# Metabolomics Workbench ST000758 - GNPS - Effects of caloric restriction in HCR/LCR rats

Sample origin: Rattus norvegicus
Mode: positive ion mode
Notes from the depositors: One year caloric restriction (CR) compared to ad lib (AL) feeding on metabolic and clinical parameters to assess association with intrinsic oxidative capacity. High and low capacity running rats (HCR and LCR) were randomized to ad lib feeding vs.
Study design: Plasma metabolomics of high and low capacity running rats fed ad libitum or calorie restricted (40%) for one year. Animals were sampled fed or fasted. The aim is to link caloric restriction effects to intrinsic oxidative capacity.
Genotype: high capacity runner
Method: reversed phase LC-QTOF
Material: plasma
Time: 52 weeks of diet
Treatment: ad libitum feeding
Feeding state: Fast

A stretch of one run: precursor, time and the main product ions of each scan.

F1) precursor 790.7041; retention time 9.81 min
m=102.1285;h=25,
m=184.0724;h=3,
m=369.3530;h=5,
m=370.3594;h=2,
m=493.4180;h=4,
m=519.4384;h=2,
m=551.5045;h=4,
m=605.5500;h=5,
m=773.7828;h=3,
m=790.6993;h=100

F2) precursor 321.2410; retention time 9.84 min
m=67.0592;h=9,
m=121.0626;h=12,
m=157.0131;h=13,
m=159.1131;h=10,
m=174.9859;h=10,
m=191.1124;h=14,
m=260.9854;h=17,
m=267.2124;h=9,
m=303.2303;h=40,
m=321.2404;h=100

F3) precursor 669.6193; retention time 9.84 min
m=279.0891;h=15,
m=301.2381;h=87,
m=367.3275;h=28,
m=369.3517;h=100,
m=370.3532;h=81,
m=385.3421;h=22,
m=413.3599;h=14,
m=634.5715;h=28,
m=652.5734;h=23,
m=652.6635;h=11

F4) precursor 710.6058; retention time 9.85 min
m=277.2209;h=14,
m=295.2292;h=15,
m=297.2443;h=12,
m=367.3360;h=30,
m=369.3507;h=100,
m=371.3604;h=14,
m=397.3865;h=47,
m=411.3579;h=18,
m=647.5756;h=14,
m=693.6143;h=44

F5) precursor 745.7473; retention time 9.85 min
m=88.1135;h=20,
m=341.2127;h=11,
m=369.3482;h=10,
m=370.3477;h=3,
m=397.3943;h=4,
m=398.3720;h=2,
m=685.5350;h=5,
m=687.5598;h=7,
m=709.5538;h=38,
m=745.7531;h=100

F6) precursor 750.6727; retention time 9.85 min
m=88.1132;h=25,
m=369.3553;h=1,
m=748.3001;h=1,
m=750.6733;h=100

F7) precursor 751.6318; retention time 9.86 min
m=59.0640;h=3,
m=88.1133;h=100,
m=89.1168;h=11,
m=369.3542;h=7,
m=661.5494;h=6,
m=734.5785;h=4,
m=749.2449;h=8

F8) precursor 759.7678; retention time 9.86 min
m=102.1277;h=40,
m=184.0735;h=86,
m=185.0760;h=9,
m=219.1783;h=13,
m=369.3567;h=15,
m=741.7378;h=30,
m=742.5211;h=19,
m=742.5587;h=6,
m=752.1620;h=6,
m=759.7654;h=100

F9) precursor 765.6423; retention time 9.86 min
m=59.0628;h=10,
m=100.1139;h=17,
m=102.1292;h=81,
m=103.1313;h=13,
m=335.1861;h=10,
m=369.3558;h=18,
m=370.3568;h=21,
m=580.5362;h=23,
m=730.8082;h=14,
m=765.6418;h=100

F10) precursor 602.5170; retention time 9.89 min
m=88.1132;h=51,
m=369.3605;h=2,
m=469.3510;h=7,
m=499.3176;h=4,
m=602.5193;h=100

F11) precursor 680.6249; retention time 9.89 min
m=161.1318;h=3,
m=277.2170;h=8,
m=295.2279;h=18,
m=369.3519;h=100,
m=495.2705;h=7,
m=551.3291;h=7,
m=607.3924;h=11,
m=663.4550;h=36,
m=663.5687;h=39,
m=680.6208;h=39

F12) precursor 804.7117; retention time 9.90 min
m=264.2697;h=9,
m=369.3512;h=21,
m=413.2632;h=40,
m=414.2721;h=34,
m=507.4395;h=10,
m=531.4438;h=10,
m=575.4994;h=20,
m=786.7649;h=57,
m=787.7905;h=12,
m=804.7068;h=100
